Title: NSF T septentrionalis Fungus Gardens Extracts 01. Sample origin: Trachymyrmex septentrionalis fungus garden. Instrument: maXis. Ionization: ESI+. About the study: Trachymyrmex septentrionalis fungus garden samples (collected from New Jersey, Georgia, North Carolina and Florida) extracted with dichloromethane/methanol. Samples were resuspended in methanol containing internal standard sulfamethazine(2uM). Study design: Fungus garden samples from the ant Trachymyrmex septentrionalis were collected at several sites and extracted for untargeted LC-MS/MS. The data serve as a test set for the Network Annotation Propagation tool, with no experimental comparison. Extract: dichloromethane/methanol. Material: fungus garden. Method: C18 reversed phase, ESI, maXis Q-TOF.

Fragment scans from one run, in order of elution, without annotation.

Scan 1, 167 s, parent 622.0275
m/z & Height \\
185.0072 & 10 \\
230.1141 & 7 \\
230.1341 & 10 \\
231.1386 & 13 \\
243.0843 & 7 \\
250.1164 & 8 \\
270.1447 & 12 \\
270.9874 & 9 \\
308.0885 & 9 \\
339.1337 & 7 \\
353.1114 & 7 \\
364.1862 & 7 \\
366.1400 & 8 \\
372.1593 & 6 \\
374.0223 & 14 \\
377.1203 & 9 \\
393.0075 & 7 \\
395.9543 & 9 \\
407.0682 & 16 \\
416.1434 & 11 \\
421.1040 & 9 \\
424.9507 & 9 \\
428.4885 & 13 \\
429.7391 & 8 \\
439.0101 & 7 \\
456.2039 & 10 \\
457.0870 & 19 \\
471.9492 & 8 \\
513.2766 & 10 \\
517.2227 & 8 \\
540.0095 & 27 \\
541.2827 & 8 \\
551.2618 & 11 \\
564.1620 & 10 \\
620.3174 & 7 \\
622.0328 & 100 \\

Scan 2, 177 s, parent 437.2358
m/z & Height \\
168.9857 & 8 \\
181.0593 & 7 \\
209.0947 & 10 \\
214.0965 & 6 \\
228.0868 & 6 \\
230.1544 & 7 \\
240.0977 & 4 \\
252.0266 & 10 \\
255.1348 & 10 \\
256.0843 & 12 \\
263.0778 & 8 \\
264.1246 & 9 \\
275.0930 & 8 \\
276.1567 & 11 \\
284.1169 & 10 \\
297.0718 & 5 \\
300.8094 & 7 \\
305.1402 & 7 \\
331.2142 & 7 \\
345.1535 & 5 \\
350.1582 & 9 \\
359.2473 & 7 \\
366.9674 & 4 \\
367.0583 & 11 \\
380.1823 & 6 \\
394.1294 & 9 \\
402.1753 & 5 \\
418.1728 & 5 \\
437.2325 & 100 \\

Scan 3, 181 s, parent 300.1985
m/z & Height \\
190.1340 & 18 \\
193.1376 & 22 \\
197.0528 & 18 \\
202.1077 & 100 \\
207.0777 & 13 \\
215.1054 & 11 \\
227.1221 & 17 \\
228.1268 & 22 \\
239.1185 & 11 \\
242.1123 & 11 \\
243.9961 & 15 \\
255.0997 & 13 \\
255.1519 & 5 \\
258.2513 & 9 \\
261.0335 & 11 \\
281.1740 & 7 \\

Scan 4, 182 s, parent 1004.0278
m/z & Height \\
209.1125 & 14 \\
319.0373 & 16 \\
407.1006 & 22 \\
424.2319 & 20 \\
429.5016 & 13 \\
449.0491 & 20 \\
460.4348 & 20 \\
480.1280 & 16 \\
488.0223 & 19 \\
494.1678 & 18 \\
502.1824 & 19 \\
507.1538 & 19 \\
510.5164 & 23 \\
525.2029 & 16 \\
546.3384 & 26 \\
570.1375 & 14 \\
594.0369 & 16 \\
594.9537 & 39 \\
615.4218 & 29 \\
646.9965 & 14 \\
658.9402 & 15 \\
702.3740 & 19 \\
706.8054 & 17 \\
716.9218 & 16 \\
756.8140 & 13 \\
759.2603 & 13 \\
768.4609 & 19 \\
777.5319 & 17 \\
788.9138 & 13 \\
804.5450 & 16 \\
822.4696 & 18 \\
843.6913 & 13 \\
845.0865 & 14 \\
865.1494 & 18 \\
881.5004 & 17 \\
943.9885 & 100 \\

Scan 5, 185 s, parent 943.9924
m/z & Height \\
433.4847 & 8 \\
442.8762 & 7 \\
451.4953 & 8 \\
460.8972 & 8 \\
467.2216 & 7 \\
480.4887 & 12 \\
480.9798 & 6 \\
508.0028 & 7 \\
512.6932 & 7 \\
516.2504 & 6 \\
568.0347 & 9 \\
581.6071 & 11 \\
589.4503 & 11 \\
598.2790 & 6 \\
621.1434 & 11 \\
632.2361 & 6 \\
656.6923 & 5 \\
657.9717 & 6 \\
662.1761 & 9 \\
664.8561 & 9 \\
677.4850 & 7 \\
678.3445 & 7 \\
682.4193 & 8 \\
695.0574 & 6 \\
739.8605 & 7 \\
742.5950 & 7 \\
769.3526 & 7 \\
778.2538 & 6 \\
778.5967 & 7 \\
787.2570 & 6 \\
799.9505 & 5 \\
900.4330 & 10 \\
902.0054 & 18 \\
928.2938 & 6 \\
941.0960 & 6 \\
943.9902 & 100 \\

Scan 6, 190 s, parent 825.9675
m/z & Height \\
205.1976 & 21 \\
226.1523 & 28 \\
251.1417 & 13 \\
275.1317 & 16 \\
286.1461 & 15 \\
324.0872 & 19 \\
340.1202 & 11 \\
367.1994 & 18 \\
403.1500 & 14 \\
422.1081 & 17 \\
436.0723 & 10 \\
442.0727 & 13 \\
450.8794 & 11 \\
450.9727 & 10 \\
523.2703 & 14 \\
527.1947 & 18 \\
529.0137 & 22 \\
574.0077 & 17 \\
575.5089 & 20 \\
577.1545 & 18 \\
583.0702 & 12 \\
590.4423 & 11 \\
605.1119 & 14 \\
622.8791 & 11 \\
625.6348 & 17 \\
634.7181 & 21 \\
637.0075 & 12 \\
637.2988 & 14 \\
641.0027 & 18 \\
646.8209 & 12 \\
689.1096 & 13 \\
752.8386 & 13 \\
798.2535 & 11 \\
822.0292 & 10 \\
823.0258 & 33 \\
825.9716 & 100 \\

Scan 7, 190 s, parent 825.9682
m/z & Height \\
236.1465 & 10 \\
240.1057 & 11 \\
337.8924 & 8 \\
357.2175 & 10 \\
388.1447 & 7 \\
396.9162 & 10 \\
400.1497 & 7 \\
403.1660 & 13 \\
455.9552 & 7 \\
470.2329 & 7 \\
476.7250 & 10 \\
486.9276 & 12 \\
511.0374 & 9 \\
519.4985 & 14 \\
538.8620 & 9 \\
541.9933 & 9 \\
547.0304 & 19 \\
549.0496 & 12 \\
561.9230 & 8 \\
576.7335 & 14 \\
577.9799 & 8 \\
582.3649 & 12 \\
582.9559 & 12 \\
645.1986 & 9 \\
649.3052 & 17 \\
654.9976 & 8 \\
660.1733 & 7 \\
664.8609 & 8 \\
666.0812 & 7 \\
672.8817 & 7 \\
706.3438 & 9 \\
714.3076 & 11 \\
789.9846 & 9 \\
822.0072 & 21 \\
823.0256 & 14 \\
825.9681 & 100 \\

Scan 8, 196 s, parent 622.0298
m/z & Height \\
190.0257 & 13 \\
190.8612 & 9 \\
213.1604 & 14 \\
219.0341 & 19 \\
222.0656 & 13 \\
244.1300 & 9 \\
245.1877 & 11 \\
252.9763 & 12 \\
261.1359 & 10 \\
263.2039 & 12 \\
265.1174 & 9 \\
271.1267 & 10 \\
306.0539 & 10 \\
326.1461 & 10 \\
328.1075 & 11 \\
346.4061 & 19 \\
357.1588 & 12 \\
374.1349 & 12 \\
379.2837 & 19 \\
384.8631 & 9 \\
402.1067 & 13 \\
417.0141 & 10 \\
463.1007 & 15 \\
476.8102 & 9 \\
495.1276 & 11 \\
501.0471 & 9 \\
504.2625 & 13 \\
513.1598 & 11 \\
540.0078 & 20 \\
554.9754 & 9 \\
568.0882 & 9 \\
584.2789 & 9 \\
593.3312 & 9 \\
594.2459 & 12 \\
608.1887 & 15 \\
622.0292 & 100 \\

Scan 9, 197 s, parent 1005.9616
m/z & Height \\
319.1650 & 8 \\
427.9376 & 11 \\
458.1267 & 9 \\
465.7092 & 18 \\
478.9622 & 11 \\
507.8298 & 11 \\
574.2077 & 11 \\
578.1561 & 11 \\
595.1249 & 15 \\
598.0872 & 9 \\
599.1877 & 8 \\
620.2897 & 9 \\
657.8586 & 17 \\
694.2148 & 8 \\
726.8918 & 11 \\
751.9195 & 10 \\
764.2074 & 9 \\
783.3638 & 12 \\
787.7188 & 15 \\
789.9792 & 16 \\
798.5890 & 14 \\
803.9106 & 8 \\
811.8895 & 18 \\
827.9835 & 9 \\
834.3870 & 8 \\
844.2646 & 10 \\
847.3140 & 10 \\
850.9770 & 8 \\
901.6724 & 12 \\
922.0045 & 28 \\
943.9955 & 100 \\
944.9475 & 9 \\
944.9968 & 11 \\
945.9950 & 13 \\
990.0609 & 11 \\
1005.9683 & 35 \\

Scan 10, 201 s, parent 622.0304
m/z & Height \\
242.0974 & 9 \\
243.1430 & 26 \\
253.0917 & 9 \\
270.0073 & 7 \\
286.2194 & 12 \\
293.1476 & 7 \\
304.9729 & 7 \\
309.9453 & 13 \\
319.1286 & 7 \\
367.1458 & 15 \\
370.8871 & 10 \\
374.9175 & 9 \\
383.0085 & 9 \\
387.0655 & 14 \\
402.1696 & 13 \\
410.9646 & 10 \\
416.8131 & 16 \\
446.7047 & 9 \\
449.5356 & 11 \\
453.0758 & 7 \\
455.2451 & 8 \\
455.9839 & 15 \\
470.0849 & 11 \\
470.9911 & 9 \\
474.6688 & 16 \\
494.2158 & 11 \\
502.2231 & 11 \\
527.1299 & 8 \\
540.0024 & 15 \\
558.1362 & 12 \\
560.9369 & 12 \\
564.7359 & 9 \\
577.0081 & 8 \\
580.1575 & 10 \\
586.2168 & 9 \\
622.0249 & 100 \\

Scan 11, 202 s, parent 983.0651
m/z & Height \\
227.1184 & 15 \\
239.0901 & 17 \\
247.0890 & 11 \\
287.0043 & 13 \\
394.1986 & 11 \\
409.1361 & 14 \\
413.1617 & 16 \\
430.0950 & 15 \\
449.8319 & 25 \\
454.0909 & 22 \\
555.5052 & 16 \\
564.8852 & 18 \\
569.1613 & 13 \\
582.1995 & 11 \\
596.9069 & 12 \\
618.2688 & 22 \\
647.1888 & 13 \\
648.6603 & 13 \\
665.9150 & 20 \\
668.2196 & 11 \\
669.9088 & 10 \\
702.4915 & 13 \\
704.5781 & 13 \\
715.5815 & 21 \\
732.9245 & 10 \\
735.1732 & 12 \\
756.9099 & 17 \\
761.8025 & 11 \\
777.0518 & 19 \\
778.1769 & 17 \\
792.9873 & 12 \\
840.7190 & 17 \\
840.9551 & 13 \\
922.0098 & 100 \\
922.5726 & 10 \\
922.9967 & 22 \\

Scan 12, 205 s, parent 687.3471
m/z & Height \\
217.0722 & 18 \\
228.1639 & 14 \\
237.1107 & 13 \\
247.0507 & 12 \\
293.1331 & 100 \\
294.1414 & 13 \\
312.1906 & 13 \\
322.9677 & 12 \\
325.1126 & 14 \\
325.1581 & 48 \\
348.1894 & 14 \\
355.1721 & 56 \\
357.1721 & 16 \\
363.7770 & 18 \\
411.6612 & 25 \\
417.9398 & 13 \\
420.3541 & 13 \\
424.1855 & 10 \\
428.1331 & 13 \\
429.2198 & 10 \\
440.0477 & 10 \\
443.2175 & 14 \\
461.6516 & 20 \\
497.1295 & 13 \\
513.0782 & 11 \\
513.2070 & 12 \\
532.2724 & 20 \\
535.1396 & 13 \\
540.2170 & 13 \\
545.2540 & 9 \\
601.0118 & 11 \\
616.9789 & 10 \\
622.7876 & 14 \\
630.6447 & 10 \\
642.2581 & 19 \\
665.2563 & 9 \\

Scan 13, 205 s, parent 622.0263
m/z & Height \\
186.8220 & 7 \\
194.1144 & 7 \\
247.9409 & 14 \\
262.1327 & 11 \\
272.0916 & 11 \\
291.1513 & 10 \\
310.1050 & 10 \\
311.1364 & 11 \\
326.3285 & 11 \\
332.1558 & 10 \\
349.1222 & 12 \\
355.2167 & 6 \\
358.0383 & 11 \\
369.9409 & 9 \\
380.1245 & 10 \\
400.8585 & 8 \\
408.8867 & 7 \\
411.0175 & 9 \\
426.0975 & 14 \\
427.1270 & 8 \\
437.1222 & 11 \\
452.1907 & 11 \\
471.1277 & 10 \\
483.1567 & 8 \\
496.1022 & 10 \\
498.3273 & 12 \\
526.4539 & 14 \\
539.9987 & 10 \\
544.2075 & 8 \\
558.0657 & 6 \\
563.2355 & 14 \\
585.0615 & 6 \\
597.2778 & 7 \\
603.0299 & 7 \\
605.2407 & 9 \\
622.0329 & 100 \\

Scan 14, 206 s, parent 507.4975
m/z & Height \\
172.1104 & 25 \\
201.1276 & 41 \\
248.1420 & 47 \\
248.1625 & 54 \\
256.0930 & 41 \\
257.1463 & 48 \\
294.7725 & 29 \\
299.0600 & 37 \\
305.1000 & 32 \\
330.9828 & 73 \\
338.1207 & 47 \\
339.2147 & 33 \\
343.1780 & 60 \\
344.9102 & 39 \\
353.6672 & 76 \\
361.1826 & 27 \\
379.0291 & 52 \\
381.1407 & 69 \\
382.9956 & 30 \\
395.4825 & 34 \\
398.9225 & 48 \\
406.0457 & 44 \\
409.0146 & 41 \\
424.4743 & 98 \\
424.9716 & 46 \\
445.0241 & 28 \\
448.1084 & 25 \\
449.1343 & 31 \\
451.4951 & 36 \\
454.1894 & 29 \\
461.2006 & 62 \\
464.9976 & 24 \\
466.1957 & 53 \\
480.4839 & 100 \\
488.2265 & 48 \\

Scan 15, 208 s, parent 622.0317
m/z & Height \\
198.1099 & 12 \\
265.1488 & 12 \\
311.1976 & 12 \\
314.1409 & 15 \\
332.9360 & 11 \\
348.1314 & 8 \\
353.0464 & 13 \\
356.1636 & 8 \\
357.1983 & 16 \\
371.9692 & 14 \\
388.1291 & 8 \\
388.9404 & 10 \\
405.1186 & 8 \\
421.6828 & 14 \\
428.1820 & 12 \\
432.1268 & 12 \\
432.7753 & 13 \\
436.8417 & 11 \\
454.9008 & 17 \\
456.0061 & 12 \\
456.9100 & 10 \\
477.9810 & 11 \\
480.1641 & 18 \\
484.9149 & 17 \\
486.9621 & 7 \\
488.2506 & 11 \\
498.9825 & 18 \\
504.9105 & 10 \\
508.6791 & 12 \\
509.2126 & 7 \\
520.2630 & 8 \\
527.1710 & 6 \\
540.0113 & 39 \\
545.9588 & 6 \\
579.9572 & 8 \\
622.0274 & 100 \\

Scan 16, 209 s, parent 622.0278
m/z & Height \\
193.0630 & 10 \\
199.1053 & 10 \\
222.9846 & 13 \\
227.0692 & 10 \\
229.1210 & 9 \\
233.1268 & 11 \\
270.1543 & 13 \\
296.1620 & 9 \\
313.2029 & 14 \\
321.1533 & 17 \\
324.9496 & 11 \\
326.0571 & 13 \\
329.0945 & 18 \\
334.0997 & 12 \\
352.9010 & 12 \\
375.2611 & 12 \\
395.9616 & 11 \\
404.8914 & 12 \\
419.0207 & 14 \\
438.9569 & 12 \\
446.6994 & 14 \\
447.3808 & 10 \\
448.0196 & 10 \\
448.8424 & 22 \\
456.6635 & 11 \\
481.0438 & 10 \\
498.5000 & 12 \\
507.4977 & 11 \\
519.9818 & 9 \\
528.0947 & 11 \\
534.2959 & 12 \\
535.1218 & 9 \\
557.1092 & 12 \\
559.2496 & 10 \\
571.3021 & 10 \\
622.0269 & 100 \\

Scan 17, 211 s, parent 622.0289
m/z & Height \\
201.1040 & 10 \\
245.0894 & 17 \\
258.1487 & 18 \\
277.0984 & 10 \\
283.1050 & 17 \\
306.9268 & 13 \\
317.9578 & 11 \\
325.1548 & 9 \\
341.1129 & 28 \\
344.1075 & 11 \\
360.2500 & 13 \\
365.2144 & 9 \\
391.1906 & 11 \\
396.9926 & 12 \\
400.2542 & 10 \\
408.1777 & 10 \\
418.0907 & 9 \\
426.1907 & 12 \\
430.5237 & 15 \\
431.8589 & 13 \\
432.1277 & 12 \\
433.9342 & 12 \\
444.9754 & 11 \\
455.9856 & 9 \\
475.9830 & 10 \\
477.9879 & 18 \\
484.9214 & 12 \\
534.0074 & 9 \\
539.9936 & 8 \\
558.0072 & 13 \\
560.6013 & 14 \\
566.1658 & 9 \\
574.5969 & 16 \\
588.2692 & 10 \\
620.2946 & 11 \\
622.0271 & 100 \\

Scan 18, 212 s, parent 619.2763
m/z & Height \\
200.9606 & 100 \\
203.0555 & 34 \\
205.0956 & 39 \\
222.0845 & 41 \\
252.1081 & 52 \\
298.1945 & 52 \\
341.1015 & 82 \\
348.9795 & 38 \\
353.9498 & 42 \\
355.9175 & 49 \\
359.8262 & 56 \\
361.1170 & 47 \\
363.0338 & 55 \\
369.1510 & 36 \\
372.8156 & 52 \\
382.0178 & 46 \\
397.1680 & 56 \\
406.9274 & 55 \\
426.1984 & 46 \\
430.9279 & 34 \\
432.9730 & 66 \\
435.0882 & 71 \\
440.1609 & 29 \\
446.1317 & 50 \\
465.8954 & 42 \\
482.1534 & 55 \\
504.9933 & 45 \\
506.2433 & 75 \\
536.9111 & 43 \\
540.0127 & 50 \\
544.1533 & 37 \\
547.7198 & 31 \\
572.2169 & 43 \\
607.3027 & 55 \\
608.2253 & 57 \\
613.3369 & 42 \\

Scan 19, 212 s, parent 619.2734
m/z & Height \\
188.8249 & 49 \\
189.0983 & 60 \\
232.0868 & 40 \\
248.0695 & 46 \\
275.1383 & 52 \\
283.8864 & 41 \\
329.2496 & 51 \\
330.9751 & 75 \\
334.8965 & 56 \\
341.1041 & 100 \\
341.1522 & 49 \\
346.6763 & 53 \\
366.9286 & 42 \\
367.2567 & 48 \\
393.9732 & 48 \\
402.9839 & 64 \\
408.1941 & 62 \\
409.1403 & 52 \\
418.6838 & 47 \\
420.9100 & 57 \\
427.1876 & 63 \\
448.1796 & 45 \\
455.9828 & 50 \\
469.0776 & 51 \\
474.2130 & 54 \\
490.2217 & 50 \\
493.5180 & 46 \\
507.0102 & 41 \\
530.6110 & 53 \\
531.0203 & 54 \\
540.0204 & 45 \\
558.0232 & 43 \\
580.7260 & 39 \\
581.0236 & 41 \\
596.3067 & 40 \\
608.7511 & 56 \\

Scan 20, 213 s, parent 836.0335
m/z & Height \\
270.9516 & 17 \\
310.1396 & 11 \\
322.9233 & 25 \\
348.0020 & 11 \\
350.1188 & 11 \\
356.0794 & 15 \\
362.9728 & 12 \\
416.1773 & 11 \\
443.1796 & 12 \\
474.1103 & 19 \\
488.2497 & 11 \\
494.0497 & 11 \\
501.2233 & 13 \\
503.6670 & 12 \\
508.9560 & 10 \\
538.0442 & 15 \\
543.9581 & 12 \\
549.0510 & 15 \\
566.9802 & 17 \\
579.1740 & 10 \\
589.0123 & 11 \\
600.6837 & 11 \\
634.8553 & 13 \\
637.8645 & 10 \\
659.8546 & 10 \\
661.2415 & 18 \\
666.1407 & 10 \\
675.2461 & 11 \\
675.9910 & 14 \\
683.8191 & 12 \\
685.7470 & 15 \\
737.3304 & 13 \\
752.2712 & 10 \\
805.2521 & 11 \\
808.0013 & 100 \\
836.0363 & 59 \\

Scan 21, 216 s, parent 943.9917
m/z & Height \\
219.0163 & 9 \\
223.1499 & 9 \\
297.1521 & 6 \\
366.0968 & 12 \\
423.8903 & 9 \\
464.1042 & 6 \\
468.7900 & 8 \\
471.1650 & 8 \\
502.8796 & 11 \\
523.1705 & 7 \\
528.9036 & 7 \\
536.8469 & 7 \\
570.6970 & 8 \\
590.1539 & 6 \\
599.5602 & 16 \\
612.2007 & 6 \\
615.1789 & 8 \\
621.3087 & 7 \\
659.9432 & 13 \\
667.9338 & 8 \\
671.9574 & 7 \\
685.2626 & 7 \\
704.7405 & 15 \\
717.9581 & 7 \\
720.8620 & 7 \\
721.0286 & 6 \\
768.3461 & 8 \\
788.0588 & 6 \\
790.6859 & 7 \\
811.2630 & 8 \\
827.0673 & 6 \\
864.2946 & 9 \\
901.9911 & 8 \\
902.9950 & 7 \\
903.4812 & 6 \\
943.9951 & 100 \\

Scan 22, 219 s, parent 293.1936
m/z & Height \\
202.0358 & 37 \\
202.1078 & 86 \\
212.0863 & 32 \\
213.0937 & 53 \\
230.1034 & 35 \\
230.1378 & 31 \\
231.0972 & 50 \\
232.1103 & 47 \\
233.8705 & 31 \\
237.0789 & 54 \\
239.1081 & 78 \\
243.0989 & 36 \\
248.1219 & 75 \\
250.1231 & 30 \\
257.1215 & 100 \\
266.0811 & 35 \\
272.1201 & 47 \\
275.0822 & 17 \\
276.0844 & 34 \\
277.1288 & 26 \\

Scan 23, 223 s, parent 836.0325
m/z & Height \\
212.9137 & 19 \\
221.0840 & 13 \\
272.9137 & 20 \\
280.1405 & 14 \\
290.1470 & 17 \\
315.0350 & 15 \\
389.1116 & 13 \\
445.2295 & 13 \\
471.1062 & 13 \\
485.1615 & 18 \\
493.5045 & 17 \\
510.0466 & 17 \\
544.8377 & 16 \\
549.6770 & 19 \\
552.8624 & 23 \\
569.1641 & 16 \\
569.2426 & 16 \\
574.9735 & 19 \\
601.6263 & 20 \\
603.3859 & 13 \\
629.1783 & 17 \\
652.9001 & 13 \\
658.3007 & 20 \\
675.9610 & 17 \\
676.3458 & 15 \\
678.8087 & 20 \\
681.7884 & 17 \\
711.3612 & 16 \\
718.2642 & 13 \\
743.0521 & 16 \\
808.0113 & 100 \\
809.0093 & 31 \\
810.7837 & 14 \\
814.8488 & 14 \\
833.5113 & 14 \\
836.0318 & 94 \\

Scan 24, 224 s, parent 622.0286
m/z & Height \\
174.8394 & 5 \\
245.1021 & 13 \\
249.9107 & 8 \\
269.9332 & 8 \\
292.9325 & 11 \\
301.9182 & 11 \\
326.9921 & 11 \\
331.0957 & 9 \\
331.9516 & 13 \\
343.1725 & 10 \\
344.1534 & 8 \\
349.0250 & 8 \\
355.1541 & 9 \\
368.0777 & 10 \\
389.0172 & 21 \\
402.8910 & 8 \\
407.0763 & 7 \\
408.9532 & 16 \\
411.2420 & 9 \\
434.9726 & 12 \\
447.1973 & 9 \\
476.1719 & 5 \\
477.0307 & 12 \\
483.1940 & 8 \\
492.1560 & 9 \\
506.3122 & 7 \\
514.7258 & 8 \\
526.7714 & 17 \\
540.0063 & 30 \\
540.9959 & 8 \\
543.9915 & 9 \\
544.1697 & 8 \\
610.8698 & 7 \\
622.0309 & 100 \\

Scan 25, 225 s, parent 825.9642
m/z & Height \\
262.9919 & 9 \\
266.9528 & 13 \\
276.9569 & 8 \\
302.1273 & 14 \\
313.0388 & 16 \\
392.9110 & 14 \\
411.1373 & 13 \\
433.9770 & 10 \\
448.0706 & 7 \\
464.8931 & 11 \\
482.0437 & 10 \\
508.2221 & 7 \\
525.0502 & 9 \\
526.7480 & 9 \\
533.7324 & 15 \\
542.9208 & 10 \\
570.6715 & 9 \\
576.9406 & 7 \\
583.6367 & 10 \\
586.9684 & 10 \\
590.1646 & 9 \\
596.1019 & 13 \\
629.0735 & 12 \\
649.2537 & 8 \\
657.2218 & 14 \\
661.1446 & 9 \\
679.9869 & 9 \\
693.9327 & 11 \\
694.2872 & 13 \\
701.8187 & 9 \\
705.3524 & 8 \\
734.3788 & 11 \\
785.0174 & 9 \\
815.1193 & 10 \\
822.0181 & 10 \\
825.9662 & 100 \\

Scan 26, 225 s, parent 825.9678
m/z & Height \\
206.9391 & 19 \\
211.1023 & 11 \\
246.1163 & 17 \\
300.1255 & 11 \\
382.9685 & 10 \\
423.9867 & 11 \\
431.9952 & 8 \\
454.9504 & 9 \\
464.1117 & 8 \\
480.4383 & 15 \\
483.2217 & 11 \\
484.9050 & 10 \\
497.3224 & 11 \\
500.9291 & 15 \\
527.9494 & 9 \\
532.9120 & 13 \\
541.9976 & 8 \\
547.7957 & 10 \\
549.2253 & 14 \\
563.1231 & 9 \\
573.0635 & 9 \\
599.4768 & 11 \\
616.2333 & 8 \\
617.1990 & 12 \\
636.2440 & 9 \\
640.7903 & 16 \\
654.5610 & 16 \\
666.9512 & 10 \\
668.9085 & 11 \\
683.2957 & 16 \\
713.1983 & 9 \\
731.1541 & 11 \\
811.4333 & 16 \\
822.0252 & 15 \\
823.3130 & 11 \\
825.9614 & 100 \\

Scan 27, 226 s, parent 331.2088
m/z & Height \\
198.0328 & 6 \\
224.9054 & 11 \\
229.0535 & 8 \\
229.1563 & 8 \\
259.8012 & 10 \\
260.0930 & 6 \\
269.1312 & 8 \\
273.1783 & 9 \\
297.1730 & 7 \\
313.2077 & 27 \\
329.1917 & 8 \\
331.2110 & 100 \\

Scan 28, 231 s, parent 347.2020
m/z & Height \\
177.0885 & 100 \\
178.0904 & 30 \\
197.0879 & 17 \\
209.1096 & 17 \\
210.1082 & 16 \\
211.0557 & 14 \\
221.1252 & 16 \\
224.0861 & 17 \\
229.1181 & 22 \\
232.8677 & 7 \\
239.1228 & 16 \\
254.0573 & 13 \\
266.9780 & 9 \\
273.1661 & 7 \\
313.9548 & 20 \\
318.0010 & 6 \\
319.1506 & 9 \\
331.1087 & 9 \\

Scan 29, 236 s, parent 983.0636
m/z & Height \\
281.1307 & 12 \\
394.9814 & 8 \\
403.0728 & 13 \\
434.0276 & 12 \\
440.9255 & 8 \\
487.1524 & 6 \\
536.0998 & 10 \\
614.6544 & 11 \\
614.8593 & 9 \\
621.3463 & 7 \\
629.9838 & 7 \\
635.8993 & 10 \\
654.9981 & 9 \\
659.0349 & 9 \\
677.0176 & 7 \\
680.7074 & 8 \\
685.0078 & 11 \\
689.3119 & 8 \\
721.9471 & 8 \\
754.6251 & 11 \\
757.0701 & 7 \\
786.9756 & 10 \\
811.3254 & 12 \\
824.3087 & 8 \\
830.9606 & 7 \\
835.3741 & 7 \\
838.0732 & 11 \\
847.1122 & 8 \\
848.6097 & 9 \\
850.3338 & 7 \\
866.5928 & 9 \\
922.0092 & 100 \\
922.2208 & 7 \\
923.0156 & 20 \\
936.9753 & 7 \\
943.9690 & 8 \\

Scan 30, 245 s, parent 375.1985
m/z & Height \\
176.0773 & 14 \\
176.9301 & 7 \\
177.0854 & 100 \\
207.1012 & 17 \\
208.1061 & 17 \\
216.0717 & 7 \\
222.1003 & 18 \\
246.9044 & 11 \\
247.9332 & 15 \\
253.1485 & 23 \\
260.0654 & 18 \\
266.1291 & 11 \\
282.9574 & 11 \\
283.1322 & 5 \\
287.1118 & 11 \\
294.9477 & 19 \\
302.0621 & 14 \\
304.1251 & 18 \\
310.9014 & 15 \\
317.1962 & 12 \\
318.0909 & 14 \\
335.1583 & 8 \\
340.2223 & 6 \\

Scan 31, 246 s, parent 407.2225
m/z & Height \\
163.1541 & 4 \\
177.0888 & 100 \\
178.0895 & 10 \\
180.0762 & 4 \\
207.0377 & 9 \\
207.0982 & 39 \\
208.0966 & 10 \\
209.1094 & 6 \\
217.0994 & 9 \\
219.1389 & 10 \\
228.0409 & 10 \\
247.0843 & 10 \\
253.1443 & 12 \\
265.0553 & 9 \\
269.1370 & 7 \\
274.9740 & 9 \\
277.1518 & 14 \\
289.1395 & 8 \\
298.1070 & 12 \\
306.9696 & 12 \\
307.1534 & 7 \\
318.9070 & 7 \\
330.0596 & 12 \\
331.1532 & 9 \\
332.2315 & 15 \\
343.1761 & 9 \\
387.0254 & 9 \\
387.1596 & 9 \\

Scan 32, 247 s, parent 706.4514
m/z & Height \\
184.0765 & 10 \\
255.1012 & 10 \\
286.8871 & 8 \\
289.1279 & 7 \\
295.1894 & 10 \\
309.1252 & 10 \\
387.4760 & 9 \\
399.9997 & 10 \\
406.9226 & 12 \\
408.9382 & 10 \\
427.9733 & 8 \\
429.1642 & 9 \\
439.9550 & 8 \\
446.9674 & 15 \\
456.9024 & 7 \\
460.1670 & 13 \\
469.1870 & 7 \\
469.8326 & 12 \\
479.2575 & 10 \\
480.0469 & 9 \\
483.1463 & 8 \\
490.0447 & 7 \\
531.0358 & 8 \\
540.1967 & 9 \\
552.1877 & 8 \\
561.0638 & 8 \\
573.1558 & 9 \\
575.1062 & 9 \\
599.1335 & 11 \\
604.1523 & 10 \\
615.8369 & 9 \\
649.0920 & 8 \\
655.2818 & 7 \\
672.8389 & 8 \\
703.2240 & 8 \\
706.4441 & 100 \\

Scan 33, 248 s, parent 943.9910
m/z & Height \\
301.1591 & 5 \\
312.1999 & 6 \\
354.1207 & 4 \\
370.0501 & 5 \\
443.9874 & 7 \\
480.4937 & 8 \\
489.4959 & 8 \\
515.1391 & 5 \\
517.2759 & 5 \\
548.1870 & 7 \\
549.9933 & 4 \\
551.2829 & 5 \\
555.6968 & 4 \\
570.0067 & 5 \\
576.7368 & 6 \\
580.3943 & 4 \\
631.6181 & 4 \\
655.3789 & 6 \\
660.2354 & 5 \\
673.8812 & 6 \\
686.3009 & 4 \\
696.0780 & 4 \\
701.4642 & 5 \\
723.2625 & 8 \\
736.1263 & 4 \\
744.9857 & 5 \\
759.9153 & 5 \\
774.9144 & 6 \\
815.4577 & 4 \\
838.9547 & 4 \\
868.9229 & 4 \\
902.0164 & 4 \\
905.3279 & 5 \\
928.7476 & 4 \\
940.6005 & 4 \\
943.9851 & 100 \\

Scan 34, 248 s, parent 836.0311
m/z & Height \\
212.0208 & 14 \\
273.1720 & 13 \\
274.0889 & 16 \\
316.9823 & 16 \\
325.2227 & 11 \\
353.2021 & 16 \\
356.0165 & 12 \\
403.1764 & 11 \\
417.7243 & 10 \\
433.3283 & 15 \\
468.8371 & 10 \\
500.8793 & 8 \\
506.7466 & 13 \\
532.9393 & 18 \\
542.8425 & 8 \\
543.1161 & 10 \\
550.8318 & 10 \\
567.0983 & 25 \\
573.5195 & 19 \\
583.2584 & 10 \\
584.9124 & 14 \\
589.6021 & 10 \\
594.9705 & 9 \\
597.3687 & 13 \\
601.8019 & 12 \\
608.7961 & 11 \\
647.0535 & 9 \\
660.2496 & 13 \\
683.0994 & 9 \\
713.1506 & 13 \\
716.6274 & 17 \\
756.3828 & 8 \\
780.1708 & 11 \\
808.0038 & 100 \\
809.0027 & 11 \\
826.3411 & 15 \\

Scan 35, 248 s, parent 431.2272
m/z & Height \\
213.1108 & 10 \\
228.9209 & 10 \\
229.1266 & 10 \\
231.0463 & 8 \\
237.0806 & 7 \\
251.1044 & 6 \\
268.9645 & 8 \\
281.0545 & 5 \\
285.1348 & 8 \\
286.1773 & 5 \\
298.0933 & 7 \\
324.9406 & 10 \\
331.1131 & 15 \\
332.2188 & 6 \\
347.0147 & 8 \\
367.1738 & 5 \\
398.2640 & 11 \\
405.1643 & 7 \\
431.2245 & 100 \\

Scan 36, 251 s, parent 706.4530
m/z & Height \\
204.0578 & 24 \\
211.9805 & 14 \\
268.0264 & 16 \\
293.9190 & 15 \\
295.0980 & 14 \\
315.0999 & 14 \\
324.0440 & 23 \\
337.1636 & 14 \\
349.9680 & 13 \\
355.0164 & 18 \\
360.9761 & 11 \\
373.0899 & 16 \\
400.8595 & 12 \\
412.8314 & 13 \\
428.8898 & 21 \\
444.7620 & 8 \\
474.8382 & 9 \\
489.7944 & 8 \\
491.9286 & 18 \\
495.0807 & 13 \\
502.2681 & 9 \\
524.3426 & 14 \\
529.6792 & 14 \\
548.4919 & 17 \\
562.8687 & 12 \\
566.1260 & 9 \\
580.7198 & 10 \\
582.8544 & 10 \\
584.9368 & 11 \\
611.2255 & 11 \\
620.7094 & 22 \\
630.9372 & 11 \\
652.9023 & 10 \\
703.3340 & 9 \\
703.7794 & 11 \\
706.4432 & 100 \\

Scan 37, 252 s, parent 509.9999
m/z & Height \\
215.1317 & 30 \\
250.9000 & 35 \\
263.0465 & 35 \\
268.7056 & 41 \\
269.0177 & 42 \\
283.1339 & 39 \\
292.1109 & 33 \\
296.9934 & 33 \\
309.1696 & 36 \\
310.9518 & 47 \\
324.0992 & 42 \\
336.8051 & 44 \\
341.0034 & 32 \\
348.1912 & 33 \\
348.9987 & 54 \\
362.9292 & 30 \\
368.9645 & 72 \\
386.4682 & 100 \\
395.1915 & 50 \\
398.8352 & 41 \\
404.4741 & 32 \\
413.3089 & 40 \\
414.4837 & 32 \\
424.4638 & 34 \\
425.9482 & 38 \\
433.4885 & 51 \\
479.4777 & 34 \\
480.4720 & 61 \\
488.4811 & 39 \\
489.9920 & 43 \\
491.4784 & 33 \\
494.8978 & 32 \\
499.0241 & 33 \\

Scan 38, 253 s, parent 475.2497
m/z & Height \\
177.0896 & 13 \\
201.0784 & 14 \\
217.1272 & 17 \\
221.0763 & 10 \\
253.0315 & 9 \\
271.0563 & 20 \\
307.6772 & 16 \\
322.9848 & 16 \\
323.6812 & 15 \\
326.1324 & 12 \\
326.9666 & 19 \\
334.8241 & 11 \\
343.1315 & 31 \\
359.1845 & 11 \\
361.1346 & 8 \\
369.0459 & 10 \\
370.1443 & 15 \\
375.1524 & 10 \\
397.0424 & 14 \\
397.0885 & 8 \\
417.2147 & 28 \\
418.2216 & 12 \\
419.2181 & 13 \\
428.2803 & 9 \\
434.2323 & 6 \\
440.1208 & 11 \\
444.1842 & 11 \\
456.0022 & 8 \\
456.2243 & 13 \\
459.1740 & 15 \\
475.2528 & 100 \\

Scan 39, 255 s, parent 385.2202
m/z & Height \\
194.0700 & 13 \\
197.0976 & 27 \\
200.0748 & 13 \\
225.0836 & 7 \\
230.1197 & 16 \\
236.1241 & 13 \\
237.0837 & 11 \\
258.1615 & 5 \\
259.1205 & 13 \\
269.1391 & 7 \\
271.0479 & 12 \\
280.9886 & 12 \\
313.1242 & 52 \\
314.1242 & 15 \\
323.0948 & 6 \\
331.1329 & 14 \\
385.2228 & 100 \\

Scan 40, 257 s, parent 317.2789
m/z & Height \\
177.0836 & 3 \\
201.0864 & 5 \\
203.0205 & 6 \\
210.1864 & 21 \\
219.0470 & 6 \\
230.8507 & 4 \\
232.0515 & 3 \\
232.0845 & 10 \\
238.2151 & 100 \\
239.1285 & 3 \\
239.2124 & 4 \\
239.2409 & 4 \\
240.2234 & 16 \\
242.9510 & 4 \\
245.1896 & 7 \\
249.0858 & 10 \\
250.0815 & 7 \\
254.2160 & 6 \\
256.2265 & 49 \\
257.2426 & 8 \\
262.1069 & 7 \\
274.9736 & 6 \\
280.9010 & 5 \\
